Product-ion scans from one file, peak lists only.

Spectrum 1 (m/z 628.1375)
mass_to_charge = np.array([316.138, 577.134, 578.138])
relInt = np.array([850, 10000, 3279])
